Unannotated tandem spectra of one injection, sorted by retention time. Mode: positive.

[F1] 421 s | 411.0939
119.087:4;128.950:4;321.213:9;337.205:7;339.214:8;379.160:4;411.094:100

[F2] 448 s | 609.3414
83.087:2;123.041:4;200.951:7;225.107:2;609.341:100

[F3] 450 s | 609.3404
90.976:3;158.963:1;200.950:4;226.945:2;304.970:2;358.097:2;607.325:8;609.339:100

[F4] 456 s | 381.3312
111.037:8;113.015:5;127.030:9;129.048:24;145.042:10;195.098:6;347.289:6;363.320:11;364.320:6;381.331:100

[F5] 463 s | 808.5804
146.981:22;184.073:100;185.077:6;603.537:5;623.497:4;625.517:10;626.524:4;747.492:4;749.514:10;750.520:3;751.517:4;806.571:6;808.583:15

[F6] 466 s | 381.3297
80.945:5;95.007:5;111.036:20;127.032:9;129.047:31;145.043:17;146.042:8;163.073:5;177.092:5;347.281:6;363.316:16;365.301:7;366.300:5;379.205:5;381.329:100

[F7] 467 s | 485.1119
221.117:2;485.110:100

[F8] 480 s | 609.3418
200.949:18;226.951:4;253.103:4;336.943:5;607.321:8;609.338:100

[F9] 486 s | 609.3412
200.951:29;288.928:5;607.320:8;609.339:100

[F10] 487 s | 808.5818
86.096:3;124.999:3;146.981:21;184.073:100;185.076:5;601.514:3;603.536:5;604.546:2;623.505:6;624.502:3;625.515:12;626.516:4;747.487:6;748.499:2;749.513:9;750.509:7;751.521:2;806.570:7;808.578:22

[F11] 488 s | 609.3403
200.950:28;607.337:5;609.339:100

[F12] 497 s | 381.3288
111.037:12;127.032:11;129.048:29;145.041:21;363.318:18;364.320:5;365.298:8;381.331:100

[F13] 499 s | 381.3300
111.036:16;112.045:4;121.062:4;127.031:9;129.048:35;130.048:5;145.042:18;180.955:4;347.286:5;361.303:4;363.317:23;365.299:6;381.329:100

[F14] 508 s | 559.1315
80.947:1;86.095:1;90.975:1;158.967:2;195.098:1;216.924:1;223.062:1;226.949:2;227.038:1;271.106:1;287.005:1;357.066:1;385.270:1;557.407:1;559.131:100

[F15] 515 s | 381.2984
111.037:46;123.041:32;127.030:24;129.047:97;145.042:100;149.011:22;179.072:31;184.070:29;265.124:25;363.323:35;364.320:33;379.174:23

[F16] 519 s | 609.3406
80.945:4;177.085:4;184.889:5;200.952:37;216.924:4;226.952:4;336.927:5;607.326:6;609.339:100

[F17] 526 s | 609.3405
90.974:4;123.042:6;137.057:4;179.068:3;181.085:4;193.080:4;200.952:43;216.929:3;226.950:6;323.142:3;336.929:5;607.328:6;609.339:100

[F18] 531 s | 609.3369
137.055:4;158.964:5;184.891:3;200.951:40;226.947:7;336.928:9;607.324:7;609.337:100

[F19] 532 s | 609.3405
137.059:4;137.101:5;181.080:4;184.072:6;193.085:4;200.951:43;226.951:5;270.973:4;309.134:4;336.925:12;607.320:13;609.337:100

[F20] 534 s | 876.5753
86.096:8;90.978:3;146.980:34;184.070:4;195.098:4;200.950:5;226.951:4;305.982:4;336.927:4;404.918:6;472.905:4;502.324:3;504.342:3;603.538:10;623.494:5;624.493:4;625.518:23;626.521:12;627.526:3;747.489:4;748.500:4;749.512:31;750.516:21;751.515:4;782.572:4;806.570:13;807.572:7;808.583:100;809.587:51;810.598:16;876.569:5

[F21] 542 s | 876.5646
86.096:5;146.981:35;184.076:5;197.078:4;200.953:6;209.074:5;216.923:4;226.954:6;336.934:8;462.884:4;603.531:11;604.542:3;613.515:3;623.496:4;624.505:4;625.518:25;626.519:10;747.503:5;749.512:33;750.520:20;751.522:7;806.572:12;807.561:5;808.584:100;809.587:57;810.593:19;811.600:4

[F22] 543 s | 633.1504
90.976:2;123.039:1;128.952:1;132.987:1;135.077:1;158.964:4;163.013:1;163.070:1;177.088:1;181.084:1;195.099:1;216.920:1;218.923:1;225.055:1;226.951:4;294.863:1;299.060:1;301.058:1;351.190:1;355.066:2;357.065:1;361.024:1;362.851:1;567.277:1;633.150:100

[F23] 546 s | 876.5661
86.097:3;123.041:3;146.982:26;164.993:2;184.076:3;200.965:3;216.920:3;226.950:10;264.930:2;336.930:6;467.259:3;506.358:3;573.777:2;603.543:4;604.550:2;625.516:20;626.522:8;627.539:3;747.493:7;748.499:4;749.507:23;750.509:11;751.513:6;806.573:13;807.566:4;808.582:100;809.588:40;810.583:12;811.584:4

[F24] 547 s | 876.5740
86.099:3;90.977:4;140.066:2;146.981:25;158.963:5;200.952:8;216.923:8;226.949:9;309.163:2;310.923:4;336.928:5;400.831:2;404.909:3;465.232:3;472.893:3;504.344:3;603.535:9;604.545:3;607.541:2;623.508:4;625.516:22;626.519:18;627.529:6;747.487:3;749.507:34;750.510:15;751.520:5;806.565:10;807.572:5;808.584:100;809.587:52;810.587:26;811.599:7

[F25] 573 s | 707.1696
86.096:1;147.115:1;158.962:1;174.953:1;184.073:44;185.077:5;200.951:4;209.077:1;226.951:4;237.105:1;270.140:1;295.155:2;355.069:1;368.884:1;446.896:1;563.536:2;564.539:1;705.572:1;707.168:100

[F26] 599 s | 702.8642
90.976:14;123.041:5;132.987:2;147.002:2;158.963:30;162.995:2;184.073:22;200.951:4;216.920:11;218.911:3;226.951:100;227.957:2;232.904:2;251.125:2;255.111:3;293.143:3;294.934:6;362.924:19;363.929:3;430.914:6;563.538:3;671.397:5;699.467:3;699.557:3;699.989:3

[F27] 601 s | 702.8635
90.976:8;123.041:4;137.059:4;153.050:3;158.963:19;179.066:3;184.072:17;195.096:2;200.953:14;216.926:6;218.921:2;226.950:100;227.088:2;227.954:3;228.148:3;243.940:3;294.939:7;296.991:3;362.926:16;430.922:5;483.232:4;497.281:3;575.501:2;645.361:3;671.385:18;672.391:8;689.391:3;699.412:2

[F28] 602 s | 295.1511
90.976:100;125.059:5;144.983:5;158.963:48;177.087:4;179.066:16;195.096:5;226.951:7;237.107:17;293.134:12;293.170:7;295.152:9

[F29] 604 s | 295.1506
79.056:5;90.976:100;115.964:6;137.097:6;158.964:46;179.067:18;221.118:5;235.094:12;237.107:15;293.138:8;293.168:5;293.210:5;295.147:10

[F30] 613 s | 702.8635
90.976:7;123.041:2;158.964:24;179.106:2;184.072:8;200.952:8;209.077:5;216.921:7;218.920:5;224.886:2;226.951:100;227.952:3;231.065:3;237.106:3;294.940:3;311.153:4;362.925:9;378.917:3;430.911:5;700.485:2

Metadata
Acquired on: maXis
Method: C18 reverse phase, ESI positive, maXis II
Run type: blank
Data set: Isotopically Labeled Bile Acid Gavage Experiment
